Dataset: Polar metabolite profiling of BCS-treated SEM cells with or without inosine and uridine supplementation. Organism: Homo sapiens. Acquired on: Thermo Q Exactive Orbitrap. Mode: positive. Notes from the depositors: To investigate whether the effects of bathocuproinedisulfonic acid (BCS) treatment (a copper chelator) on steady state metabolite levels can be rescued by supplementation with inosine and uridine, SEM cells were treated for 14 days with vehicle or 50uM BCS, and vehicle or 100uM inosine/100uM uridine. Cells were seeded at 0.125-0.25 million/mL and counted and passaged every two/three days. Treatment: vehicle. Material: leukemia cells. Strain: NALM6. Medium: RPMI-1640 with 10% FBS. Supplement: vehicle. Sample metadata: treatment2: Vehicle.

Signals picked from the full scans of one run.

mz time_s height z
235.041 482 2.3e5 -
507.126 482 2.0e5 -
143.056 482 1.9e5 -
848.131 482 1.8e5 -
179.064 482 1.5e5 -
85.052 483 3.1e5 -
256.175 483 1.5e5 -
153.066 483 1.4e5 -
163.978 483 1.3e5 -
143.048 485 8.7e5 -
126.060 485 4.9e5 -
470.076 485 4.1e5 -
150.027 485 1.7e5 -
392.062 485 1.4e5 -
626.977 485 1.3e5 -
147.029 486 7.9e5 -
220.081 486 7.8e5 -
365.071 486 6.1e5 -
147.126 486 3.9e5 -
876.107 486 3.2e5 -
294.045 486 3.0e5 -
190.119 486 2.1e5 -
454.118 486 2.1e5 -
184.060 486 2.0e5 -
582.590 486 1.7e5 -
80.964 486 1.6e5 -
193.037 486 1.2e5 -
314.146 486 1.1e5 -
173.092 486 1.1e5 -
518.092 487 3.2e5 -
274.091 487 2.5e5 -
338.085 487 2.4e5 -
574.562 487 2.4e5 -
525.044 487 2.3e5 -
305.049 487 2.2e5 -
378.046 487 2.1e5 -
419.110 487 1.8e5 -
688.586 487 1.8e5 -
637.069 487 1.8e5 -
174.128 487 1.7e5 -
197.045 487 1.4e5 -
111.026 487 1.3e5 -
790.133 487 1.0e5 -
130.089 488 8.1e5 -
398.032 488 7.9e5 -
751.093 488 7.5e5 -
147.123 488 6.2e5 -
293.097 488 6.0e5 -
503.061 488 4.3e5 -
552.083 488 3.8e5 -
667.129 488 2.1e5 -
445.977 488 1.8e5 -
125.090 488 1.8e5 -
277.102 488 1.6e5 -
539.020 488 1.5e5 -
417.068 488 1.3e5 -
427.068 488 9.9e4 -
125.984 489 7.3e5 -
126.059 489 7.2e5 -
126.028 489 4.3e5 -
231.097 489 3.7e5 -
126.030 489 2.2e5 -
297.081 489 1.8e5 -
460.075 489 1.7e5 -
415.008 489 1.7e5 -
482.405 489 1.7e5 -
130.064 489 1.6e5 -
126.007 489 1.4e5 -
90.078 489 1.4e5 -
398.129 489 1.3e5 -
147.060 489 1.3e5 -
324.023 489 1.3e5 -
126.017 490 9.5e5 -
126.026 490 7.6e5 -
127.019 490 5.1e5 -
273.018 490 4.9e5 -
502.068 490 4.2e5 -
775.071 490 3.9e5 -
521.994 490 3.2e5 -
259.092 490 2.9e5 -
72.044 490 2.6e5 -
285.058 490 2.1e5 -
236.076 490 2.0e5 -
126.012 490 2.0e5 -
473.119 490 1.8e5 -
178.071 490 1.7e5 -
304.065 490 1.7e5 -
347.097 490 1.5e5 -
666.132 492 8.0e5 -
301.114 492 7.8e5 -
146.980 492 6.7e5 -
450.104 492 5.8e5 -
85.028 492 4.7e5 -
774.076 492 3.4e5 -
333.569 492 2.8e5 -
323.144 492 2.5e5 -
753.089 492 1.9e5 -
185.092 492 1.7e5 -
361.171 492 1.3e5 -
295.211 492 1.1e5 -
537.042 493 9.4e5 1
523.048 493 8.8e5 -
111.008 493 4.3e5 -
387.035 493 4.2e5 -
360.149 493 3.7e5 -
388.034 493 2.9e5 -
535.088 493 1.7e5 -
204.069 493 1.3e5 -
244.081 493 1.3e5 -
126.032 493 1.2e5 -
108.011 494 8.2e5 -
173.056 494 4.6e5 -
97.028 494 3.6e5 -
235.081 494 2.0e5 -
312.092 494 1.8e5 -
249.060 494 1.8e5 -
90.058 494 1.7e5 -
192.070 494 1.4e5 -
159.029 495 6.8e5 -
337.093 495 5.5e5 -
365.105 495 5.0e5 -
143.048 495 4.9e5 -
323.060 495 3.5e5 -
255.058 495 3.4e5 -
398.018 495 3.2e5 -
217.082 495 2.5e5 -
90.052 495 2.0e5 -
500.055 495 2.0e5 -
449.050 495 2.0e5 -
449.107 495 1.8e5 -
169.044 495 1.6e5 -
337.073 495 1.5e5 -
377.028 495 1.4e5 -
255.016 496 7.9e5 -
253.091 496 4.8e5 -
190.071 496 4.3e5 -
147.071 496 4.3e5 -
304.113 496 2.8e5 -
703.573 496 2.1e5 -
136.589 496 1.6e5 -
524.050 496 1.4e5 -
133.068 497 6.8e5 -
113.023 497 6.4e5 -
134.045 497 5.9e5 -
193.054 497 4.8e5 -
551.073 497 4.2e5 -
293.084 497 4.2e5 -
133.055 497 3.4e5 -
351.055 497 3.2e5 -
248.076 497 3.0e5 -
567.054 497 2.4e5 -
244.165 497 2.4e5 -
375.052 497 2.4e5 -
235.634 497 2.3e5 -
861.112 497 2.0e5 -
131.162 497 2.0e5 -
485.073 497 1.9e5 -
140.034 497 1.7e5 -
362.020 497 1.6e5 -
376.067 497 1.6e5 -
320.060 497 1.4e5 -
364.123 497 1.3e5 -
214.995 497 1.3e5 -
230.066 497 1.2e5 -
188.055 497 1.2e5 -
347.071 498 9.3e5 -
237.006 498 8.6e5 -
399.012 498 7.4e5 1
206.066 498 7.1e5 -
373.037 498 7.0e5 -
215.066 498 6.0e5 -
165.087 498 5.8e5 -
329.061 498 5.0e5 -
347.058 498 4.5e5 -
393.082 498 4.3e5 -
218.066 498 3.4e5 -
540.045 498 3.3e5 -
214.032 498 3.3e5 -
386.092 498 3.1e5 -
289.054 498 3.1e5 -
276.118 498 2.8e5 -
306.081 498 2.7e5 -
409.089 498 2.3e5 -
277.074 498 2.2e5 -
552.100 498 2.0e5 -
399.033 498 2.0e5 -
272.043 498 1.9e5 -
365.081 498 1.9e5 -
238.092 498 1.6e5 -
257.076 500 7.9e5 -
166.071 500 7.3e5 -
486.071 500 7.2e5 -
379.086 500 6.9e5 -
87.044 500 5.4e5 -
321.092 500 4.8e5 -
324.092 500 4.5e5 -
322.076 500 3.3e5 -
213.122 500 2.6e5 -
430.064 500 2.4e5 -
197.056 500 2.4e5 -
